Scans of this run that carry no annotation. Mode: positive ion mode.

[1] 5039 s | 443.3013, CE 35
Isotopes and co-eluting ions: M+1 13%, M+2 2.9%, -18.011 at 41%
-----
189.0154;0.14
198.8719;0.09
209.0518;0.05
231.0576;0.05
261.3233;0.43
292.9547;0.07
302.0257;0.05
368.9906;0.15
383.1902;0.04
397.2997;0.15
399.9837;0.08
407.3220;0.41
409.2790;0.06
414.4585;0.05
415.1407;0.05
425.3697;1.00
-----

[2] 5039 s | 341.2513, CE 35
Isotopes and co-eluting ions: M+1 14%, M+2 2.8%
-----
108.9968;0.02
121.0005;0.05
135.0322;0.04
149.1586;0.04
173.0713;0.03
203.1483;0.03
217.1305;0.04
231.1291;0.03
243.1931;0.12
245.1952;0.03
247.3014;0.07
299.2114;0.02
305.2639;0.04
323.2572;1.00
-----

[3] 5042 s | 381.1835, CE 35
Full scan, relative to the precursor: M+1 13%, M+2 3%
-----
133.0397;0.04
175.1378;0.03
231.1815;0.11
243.2059;0.04
245.2176;0.05
257.3164;0.03
260.9824;0.03
265.2952;0.03
279.3133;0.04
283.2133;0.03
325.2693;0.20
349.4157;0.02
363.2442;1.00
-----

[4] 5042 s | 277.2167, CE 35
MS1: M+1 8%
-----
92.9568;0.19
94.9587;0.12
107.0145;0.26
121.0150;0.39
133.0290;0.17
135.0265;0.96
147.0740;0.17
149.0232;1.00
159.0825;0.20
161.1345;0.31
163.0799;0.51
171.1180;0.10
173.1148;0.13
175.0559;0.14
177.1048;0.16
181.1109;0.17
185.1668;0.16
189.1134;0.11
195.1549;0.32
203.1789;0.11
207.1656;0.26
213.2326;0.14
217.2380;0.15
221.1201;0.37
231.1689;0.19
235.2375;0.46
241.2618;0.48
259.2495;0.85
-----

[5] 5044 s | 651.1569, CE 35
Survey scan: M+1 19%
-----
271.1671;1.00
403.2557;0.03
433.1048;0.05
475.2312;0.04
509.5143;0.05
519.1544;0.65
565.1760;0.04
633.4637;0.04
-----

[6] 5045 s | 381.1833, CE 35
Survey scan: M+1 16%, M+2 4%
-----
136.9578;0.03
163.0609;0.05
176.9070;0.06
183.0062;0.03
186.9590;0.03
193.1263;0.03
217.1200;0.03
218.8640;0.05
231.0674;0.16
235.1034;0.03
241.2793;0.07
241.9979;0.03
243.1477;0.08
257.0192;0.04
260.9489;0.03
264.0839;0.03
283.0538;0.05
299.1127;0.04
325.2183;0.12
340.3894;0.04
342.8664;0.05
345.0705;0.03
349.2303;0.03
353.1903;0.03
360.0455;0.08
362.7858;0.32
363.4026;1.00
372.4440;0.04
-----

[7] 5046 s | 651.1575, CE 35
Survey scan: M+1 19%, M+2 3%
-----
271.0783;1.00
433.1792;0.05
475.1615;0.04
509.4158;0.03
519.1422;0.71
565.2797;0.08
632.6578;0.03
-----

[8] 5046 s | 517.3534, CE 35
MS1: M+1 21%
-----
146.8720;0.05
157.0762;0.03
161.1568;0.05
173.1899;0.04
175.0069;0.10
193.1194;0.46
211.0697;0.73
215.0335;0.03
227.0867;0.04
249.2278;0.05
267.2553;0.17
271.1487;0.04
285.2307;0.06
307.2077;0.08
352.1193;0.02
393.3546;0.04
407.3049;0.17
419.4050;0.03
425.3641;0.07
443.3983;0.14
445.2817;0.03
461.5581;0.03
471.3788;0.03
473.5247;0.03
489.2089;0.03
499.4628;1.00
-----

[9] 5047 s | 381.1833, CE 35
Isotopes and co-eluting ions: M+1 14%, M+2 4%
-----
201.2352;0.03
213.1178;0.03
215.1267;0.03
217.0888;0.04
230.9640;0.07
243.1580;0.07
257.0891;0.12
260.7245;0.02
321.0959;0.03
325.2683;0.06
363.2740;1.00
-----

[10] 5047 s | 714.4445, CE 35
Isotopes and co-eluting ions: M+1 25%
-----
267.1439;0.39
302.6997;0.10
373.2870;0.27
387.4652;0.08
395.0534;0.18
399.0092;0.24
444.2742;0.14
463.6683;0.17
468.3320;0.10
497.2025;0.14
517.5709;0.72
573.2515;0.30
578.3882;0.26
600.2416;0.14
613.6933;0.16
615.3069;0.49
616.7519;0.20
643.1626;0.14
646.2366;0.47
656.8673;0.14
661.3442;0.91
667.5269;0.12
670.4822;0.14
678.6564;0.43
679.5203;0.18
683.0997;0.24
695.4750;0.65
696.5113;1.00
-----

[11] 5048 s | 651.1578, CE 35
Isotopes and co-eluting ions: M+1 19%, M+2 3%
-----
271.1374;1.00
403.2911;0.03
433.1719;0.04
475.2031;0.04
501.2966;0.03
509.4583;0.04
519.1411;0.64
565.1542;0.06
632.4606;0.02
633.4555;0.03
-----

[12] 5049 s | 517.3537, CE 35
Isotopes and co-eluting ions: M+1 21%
-----
157.0316;0.08
175.1809;0.14
193.1744;0.37
211.1418;0.75
215.0975;0.13
249.2633;0.05
263.3187;0.03
267.2049;0.21
271.3267;0.02
273.3333;0.10
285.0519;0.04
289.2367;0.06
307.3104;0.07
327.4073;0.04
345.4078;0.02
405.4459;0.09
407.4305;0.18
415.8861;0.03
425.5219;0.13
443.5039;0.06
449.3691;0.02
461.5105;0.04
480.8199;0.03
481.5650;0.14
499.4452;1.00
-----

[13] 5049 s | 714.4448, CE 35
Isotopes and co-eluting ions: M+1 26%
-----
267.2982;0.08
278.9814;0.05
349.4207;0.06
362.9264;0.05
371.4470;0.06
409.3665;0.06
429.2183;0.08
443.2570;0.06
499.5152;0.07
512.5567;0.06
517.3443;1.00
536.1514;0.07
542.7101;0.13
583.2526;0.07
597.3406;0.07
615.7728;0.09
620.2316;0.09
627.6562;0.10
629.5128;0.08
651.4506;0.07
655.7123;0.06
661.2977;0.22
669.4792;0.09
679.2605;0.18
691.0379;0.13
695.5007;0.10
696.3101;0.30
697.8736;0.06
-----

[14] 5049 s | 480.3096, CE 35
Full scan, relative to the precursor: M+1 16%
-----
339.3100;1.00
461.3303;0.03
462.2532;0.05
-----

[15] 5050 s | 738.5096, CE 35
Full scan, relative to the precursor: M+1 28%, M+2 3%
-----
396.2050;0.05
597.5213;1.00
-----

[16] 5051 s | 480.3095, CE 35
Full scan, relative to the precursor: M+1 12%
-----
339.2989;1.00
461.5064;0.02
462.4039;0.08
-----

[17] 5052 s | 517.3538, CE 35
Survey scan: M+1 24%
-----
157.0716;0.08
175.0346;0.09
186.9700;0.03
193.1223;0.49
201.0218;0.03
211.1311;0.74
215.2303;0.08
249.1425;0.08
267.2961;0.05
285.2473;0.11
295.0260;0.02
307.3254;0.15
331.3429;0.07
353.3335;0.04
379.3397;0.04
389.0996;0.04
405.4804;0.03
407.4029;0.20
440.2385;0.02
471.2385;0.03
473.4488;0.05
481.2904;0.09
499.4140;1.00
507.7474;0.05
-----

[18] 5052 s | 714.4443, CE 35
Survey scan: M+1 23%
-----
268.0869;0.10
327.7495;0.12
373.0270;0.13
414.4875;0.12
454.9466;0.13
460.3771;0.13
467.5347;0.14
473.2579;0.16
474.3350;0.10
517.3751;1.00
598.6418;0.23
615.7043;0.18
625.6063;0.25
629.9504;0.09
652.7735;0.24
661.3063;0.83
669.5048;0.14
692.9833;0.12
695.6619;0.54
696.4872;0.46
698.8895;0.10
-----

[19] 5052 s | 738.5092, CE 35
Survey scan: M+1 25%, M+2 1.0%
-----
396.3051;0.04
397.2504;0.03
597.6096;1.00
719.7296;0.03
-----

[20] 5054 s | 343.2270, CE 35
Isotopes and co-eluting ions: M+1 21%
-----
109.0318;0.03
137.0835;0.04
149.0930;0.19
153.0902;0.03
163.0672;0.08
174.9791;0.02
177.0418;0.47
187.1908;0.02
189.1277;0.05
191.1271;0.09
207.0748;0.09
215.1033;0.02
219.0863;0.03
225.1591;0.03
227.0926;0.14
229.2020;0.02
243.1420;0.16
245.0947;1.00
259.1403;0.15
261.2325;0.11
269.1772;0.07
273.0743;0.03
287.2362;0.11
307.3393;0.02
324.3990;0.22
325.2681;0.53
-----

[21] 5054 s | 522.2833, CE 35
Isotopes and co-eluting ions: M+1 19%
-----
184.1154;0.02
337.2885;1.00
503.5425;0.11
504.3135;0.12
-----

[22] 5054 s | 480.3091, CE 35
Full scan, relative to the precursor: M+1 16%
-----
339.3434;1.00
462.3403;0.06
-----

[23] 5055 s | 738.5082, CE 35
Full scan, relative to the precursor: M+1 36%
-----
597.5494;1.00
720.2316;0.04
-----

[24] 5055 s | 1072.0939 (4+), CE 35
-----
409.3176;0.40
722.3347;0.12
779.3321;0.20
843.1123;0.15
870.4896;0.12
895.2648;0.11
908.8577;0.60
909.6339;0.66
1008.0267;0.09
1035.5254;0.09
1045.5337;0.08
1055.0383;0.13
1108.3047;0.10
1151.4519;0.17
1226.7118;0.08
1234.8262;1.00
1235.8511;0.30
1236.5809;0.15
1245.7532;0.08
1248.6584;0.18
1292.1388;0.09
1292.9500;0.81
1322.0399;0.37
1364.7510;0.33
1538.3741;0.08
1735.4235;0.08
1783.9000;0.08
1784.6715;0.17
-----

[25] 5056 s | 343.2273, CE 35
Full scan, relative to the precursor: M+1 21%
-----
109.0483;0.03
137.0564;0.04
149.0319;0.15
153.0432;0.03
163.0845;0.09
177.1237;0.46
189.0318;0.06
191.0950;0.09
203.1439;0.02
207.1975;0.07
219.1571;0.03
225.1921;0.03
227.1052;0.12
229.2608;0.02
243.1626;0.12
245.0726;1.00
259.1122;0.12
261.1927;0.11
269.1801;0.06
283.2451;0.02
286.7058;0.03
287.3387;0.09
307.1750;0.04
324.2965;0.23
325.2587;0.65
-----

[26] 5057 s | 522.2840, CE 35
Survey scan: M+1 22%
-----
184.1054;0.02
337.3900;1.00
503.5571;0.10
504.4016;0.10
-----

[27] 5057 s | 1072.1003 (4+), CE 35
-----
409.2279;0.10
508.4299;0.11
778.8778;0.07
842.9335;0.12
852.1500;0.11
895.3280;0.10
900.1047;0.15
909.0656;0.80
909.8268;0.22
985.4084;0.07
1000.0161;0.10
1053.2294;0.10
1108.0850;0.19
1149.4377;0.12
1169.2727;0.10
1201.6919;0.09
1234.7463;0.70
1235.5507;0.56
1260.3591;0.29
1293.2006;1.00
1295.0111;0.08
1297.2761;0.11
1321.9900;0.07
1554.1279;0.17
1663.9529;0.08
1689.8854;0.07
1726.8615;0.09
1890.0223;0.08
-----

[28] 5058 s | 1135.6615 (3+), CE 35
-----
639.2637;0.27
820.5085;0.46
875.8462;0.33
929.6300;0.30
933.1494;0.33
958.7068;0.33
1050.9818;0.98
1091.4011;0.47
1098.8544;0.57
1190.8210;0.57
1210.1541;1.00
1266.4465;0.35
1303.0601;0.47
1364.6549;0.22
1408.5314;0.62
1441.0472;0.84
1458.3574;0.52
-----

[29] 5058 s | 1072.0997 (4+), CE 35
-----
409.4081;0.24
508.6545;0.13
778.6819;0.10
799.4487;0.07
823.8153;0.07
843.4105;0.11
845.3206;0.17
905.6445;0.05
908.4587;0.07
909.4653;0.74
910.1226;0.22
1006.9336;0.04
1108.1936;0.08
1225.9777;0.11
1234.6935;0.52
1235.3645;0.57
1236.1066;0.15
1236.7208;0.05
1260.2363;0.57
1292.4528;0.05
1293.2238;1.00
1301.5818;0.19
1321.9835;0.27
1322.7308;0.04
1365.7369;0.06
1498.5715;0.09
1661.3386;0.04
1960.9073;0.08
-----

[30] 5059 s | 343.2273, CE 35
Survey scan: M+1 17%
-----
109.0592;0.03
120.9999;0.03
135.0602;0.03
137.0418;0.05
149.1026;0.16
153.0020;0.02
163.0535;0.08
177.0932;0.50
187.2140;0.03
189.1134;0.05
191.1642;0.09
201.0170;0.02
207.1944;0.10
215.0959;0.03
219.1490;0.03
227.2343;0.12
241.2008;0.02
243.2199;0.11
244.1060;0.09
245.0992;1.00
259.1316;0.10
261.2164;0.11
269.2474;0.05
273.1280;0.03
286.2605;0.03
287.1827;0.12
324.2629;0.39
325.3571;0.94
-----

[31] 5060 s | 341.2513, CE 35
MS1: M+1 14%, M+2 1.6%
-----
121.0431;0.05
135.0894;0.05
149.1171;0.05
163.0934;0.02
217.1099;0.05
231.1646;0.04
243.1915;0.08
245.2918;0.04
247.2966;0.08
299.3185;0.03
305.3738;0.03
322.3521;0.03
323.3666;1.00
-----

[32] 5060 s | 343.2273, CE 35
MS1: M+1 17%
-----
149.1548;0.06
150.0662;0.06
163.0638;0.05
164.1641;0.03
177.1299;0.40
178.0637;0.15
191.1232;0.08
192.1758;0.04
207.1666;0.05
214.9583;0.04
227.1615;0.07
228.2052;0.05
243.1699;0.06
244.2607;0.18
245.1063;0.51
246.2241;0.54
259.0768;0.08
260.1355;0.04
261.2976;0.07
262.1401;0.03
287.2494;0.09
288.2942;0.08
298.0295;0.03
300.1612;0.04
313.0052;0.03
325.3271;0.70
326.3494;1.00
327.2366;0.04
-----

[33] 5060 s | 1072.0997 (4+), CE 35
-----
409.3376;0.40
778.8030;0.13
842.8842;0.12
908.4819;0.21
909.5028;0.87
910.5828;0.15
964.4248;0.12
1050.3118;0.10
1153.9415;0.15
1157.2766;0.10
1173.7908;0.10
1234.8020;1.00
1235.6305;0.20
1236.7474;0.14
1255.3788;0.22
1259.8152;0.15
1262.2703;0.13
1287.4417;0.09
1292.8289;0.76
1293.4614;0.39
1300.5657;0.11
1301.4337;0.12
1322.1697;0.22
1416.8048;0.09
1552.8070;0.12
1662.0299;0.09
1751.6619;0.11
1994.4979;0.09
-----

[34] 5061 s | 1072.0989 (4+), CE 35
-----
409.3962;0.25
508.2927;0.26
778.8927;0.20
843.5342;0.11
846.1235;0.10
853.4470;0.09
908.0835;0.10
909.3005;0.78
909.9381;0.68
982.1919;0.09
1054.8151;0.10
1107.9343;0.15
1114.3000;0.09
1216.3613;0.11
1225.7888;0.21
1234.7184;0.64
1235.3962;1.00
1250.7009;0.13
1259.9636;0.44
1260.8101;0.19
1292.7214;0.30
1293.3948;0.87
1294.1067;0.10
1295.2870;0.10
1301.3163;0.21
1316.2977;0.11
1322.3478;0.22
1960.8074;0.09
-----

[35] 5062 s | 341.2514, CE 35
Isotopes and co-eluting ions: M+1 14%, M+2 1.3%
-----
120.9904;0.05
135.0518;0.04
149.0812;0.04
217.1004;0.04
231.1549;0.03
243.1454;0.06
245.2500;0.03
247.2492;0.08
259.2017;0.02
299.2024;0.03
305.2459;0.03
323.3250;1.00
-----

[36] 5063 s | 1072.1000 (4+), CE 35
-----
409.3936;0.17
508.4200;0.12
786.2953;0.08
799.5974;0.09
843.5573;0.09
844.6667;0.07
845.4708;0.18
909.3209;0.71
910.2506;0.27
1054.7595;0.08
1107.8080;0.10
1170.7079;0.07
1180.8671;0.07
1235.0068;0.93
1236.0186;0.47
1249.1687;0.07
1260.0088;0.19
1285.0751;0.09
1293.1140;1.00
1301.1405;0.07
1301.8357;0.22
1322.0208;0.17
1415.6918;0.08
1465.8365;0.08
1547.7101;0.07
1690.7800;0.08
1817.9242;0.10
1890.0204;0.10
-----

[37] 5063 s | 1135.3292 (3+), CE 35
-----
471.6358;0.38
809.0990;0.23
866.6436;0.33
923.4536;0.24
949.9736;0.22
958.7100;0.97
987.3008;0.20
994.0552;0.70
1003.9030;0.28
1045.3861;0.23
1050.3792;0.50
1053.4130;0.44
1085.8374;0.23
1089.7151;0.23
1091.7598;0.23
1113.5408;0.40
1123.6898;0.31
1180.8289;0.48
1209.0669;0.36
1282.9548;0.55
1284.0117;0.23
1304.4690;0.63
1345.9932;0.20
1417.2334;0.34
1458.4550;1.00
1488.0815;0.22
1506.1095;0.52
1565.4976;0.20
-----

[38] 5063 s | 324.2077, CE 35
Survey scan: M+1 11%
-----
212.0378;0.04
268.1006;1.00
-----

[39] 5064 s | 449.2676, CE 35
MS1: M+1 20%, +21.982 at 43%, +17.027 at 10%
-----
168.9918;0.13
266.2414;0.11
281.3144;0.05
287.2622;0.18
314.9930;0.15
337.2791;0.21
342.0248;0.08
343.3138;0.17
402.2232;0.12
406.6932;0.09
421.6942;0.13
431.3041;1.00
-----

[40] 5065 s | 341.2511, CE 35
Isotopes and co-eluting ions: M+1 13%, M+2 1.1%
-----
121.0105;0.06
135.0164;0.06
149.0561;0.03
151.1148;0.02
160.9572;0.03
162.9939;0.02
172.9583;0.02
203.1900;0.03
217.1904;0.06
231.0690;0.04
243.2108;0.04
245.2090;0.03
247.2695;0.08
285.2273;0.02
299.2056;0.04
323.3214;1.00
-----

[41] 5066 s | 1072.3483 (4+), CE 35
-----
508.3011;0.27
549.4370;0.12
615.4269;0.13
779.0040;0.19
799.4789;0.11
843.1382;0.24
844.4125;0.13
852.7979;0.16
895.7340;0.16
902.5170;0.14
908.6888;0.60
909.3911;0.41
910.0034;0.21
1010.4708;0.11
1024.4963;0.13
1055.6943;0.39
1074.4332;0.18
1107.7389;0.13
1144.5151;0.32
1225.6506;0.10
1235.0795;0.77
1248.8124;0.15
1292.7515;1.00
1300.9264;0.17
1321.5612;0.12
1364.8807;0.28
1497.5299;0.18
1538.3436;0.19
-----

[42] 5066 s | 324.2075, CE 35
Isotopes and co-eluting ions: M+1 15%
-----
212.1150;0.04
268.1360;1.00
-----

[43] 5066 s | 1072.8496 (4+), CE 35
-----
409.3776;0.11
508.5392;0.08
715.3690;0.05
779.3469;0.04
786.7146;0.06
843.1152;0.09
845.4957;0.16
909.4811;0.61
1007.8622;0.05
1025.7317;0.06
1097.0762;0.04
1108.2017;0.05
1151.2571;0.03
1170.2192;0.06
1234.8962;1.00
1236.0052;0.16
1236.7996;0.10
1260.1685;0.19
1293.1177;0.52
1294.1715;0.06
1301.2363;0.06
1301.9464;0.04
1316.3378;0.05
1322.3439;0.14
1357.9923;0.05
1465.6871;0.04
1538.4520;0.07
1690.7098;0.05
-----

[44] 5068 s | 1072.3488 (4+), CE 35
-----
508.5409;0.18
579.2485;0.10
714.8438;0.18
779.0648;0.21
843.4958;0.31
844.2279;0.38
845.6656;0.18
852.0122;0.35
908.7927;0.52
909.6104;0.51
919.4949;0.22
972.7078;0.18
1010.3616;0.29
1030.8877;0.14
1053.1102;0.25
1096.2761;0.13
1121.3745;0.13
1212.5952;0.40
1234.7244;1.00
1235.8384;0.53
1236.7001;0.35
1293.0048;0.85
1504.6322;0.14
1647.3557;0.17
1961.2126;0.28
-----

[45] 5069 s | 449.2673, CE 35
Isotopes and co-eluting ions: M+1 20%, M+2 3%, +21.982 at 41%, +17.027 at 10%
-----
193.1645;0.17
287.1975;0.13
323.6999;0.27
337.4004;0.60
371.2906;0.11
389.2950;0.12
413.3479;0.29
431.2374;1.00
432.8794;0.18
439.7864;0.12
-----

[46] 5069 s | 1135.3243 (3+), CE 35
-----
488.9446;0.09
822.3826;0.15
839.6689;0.07
879.3256;0.07
933.8052;0.17
994.2888;0.36
1008.4543;0.07
1050.9661;0.16
1053.9083;0.08
1107.5322;0.33
1117.2581;0.13
1118.4535;0.12
1181.4856;0.07
1209.2124;0.25
1282.7467;1.00
1303.9866;0.07
1364.2742;0.31
1365.0417;0.16
1407.8026;0.08
1409.0992;0.08
1440.8051;0.16
1450.1713;0.10
1458.2120;0.13
1458.9835;0.27
1461.9520;0.07
1508.1801;0.09
1672.3370;0.07
1688.2145;0.10
-----

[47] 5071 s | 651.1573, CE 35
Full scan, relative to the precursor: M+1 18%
-----
271.1077;1.00
433.1398;0.05
501.1837;0.02
519.1312;0.64
565.1732;0.07
632.5735;0.04
-----

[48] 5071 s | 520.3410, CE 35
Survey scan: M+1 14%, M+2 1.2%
-----
184.0142;0.28
271.0616;0.03
272.0536;0.04
502.4284;1.00
-----

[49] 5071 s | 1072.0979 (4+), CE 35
-----
409.2224;0.09
580.6580;0.08
816.5890;0.06
842.3225;0.12
843.0779;0.20
843.8796;0.09
870.5243;0.07
875.1189;0.10
901.4689;0.12
908.5927;0.40
909.5786;0.39
940.8876;0.11
964.5597;0.23
978.7206;0.08
1027.6771;0.07
1054.3607;0.07
1234.8503;1.00
1235.6648;0.29
1259.7646;0.28
1292.4255;0.35
1300.4246;0.14
1301.5657;0.07
1322.2163;0.14
1371.1464;0.12
1506.9520;0.10
1538.0208;0.16
1661.2216;0.07
1819.9647;0.07
-----

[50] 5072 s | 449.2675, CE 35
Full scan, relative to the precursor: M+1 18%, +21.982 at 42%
-----
199.2349;0.09
267.2209;0.18
269.3025;0.08
299.1658;0.09
326.2338;0.13
337.2057;0.40
345.2237;0.09
363.3279;0.09
368.2370;0.09
388.7143;0.09
402.4520;0.09
403.3087;0.28
405.0563;0.06
410.2287;0.10
413.0415;0.13
422.2814;0.14
431.3698;1.00
440.4173;0.13
-----

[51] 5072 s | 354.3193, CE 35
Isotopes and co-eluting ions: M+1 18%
-----
295.2766;0.07
313.2837;1.00
326.3685;0.10
331.1732;0.38
336.3080;0.11
-----

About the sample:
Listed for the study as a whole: Petroselinum crispum, blank sample
Instrument: LTQ-FT (Thermo Fisher Scientific)
Sample: tissue: shoot; cultivar: Paramount; treatment: cultivation shelf grown, 34S labeled
Data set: LC-MS analysis of parsley
Repository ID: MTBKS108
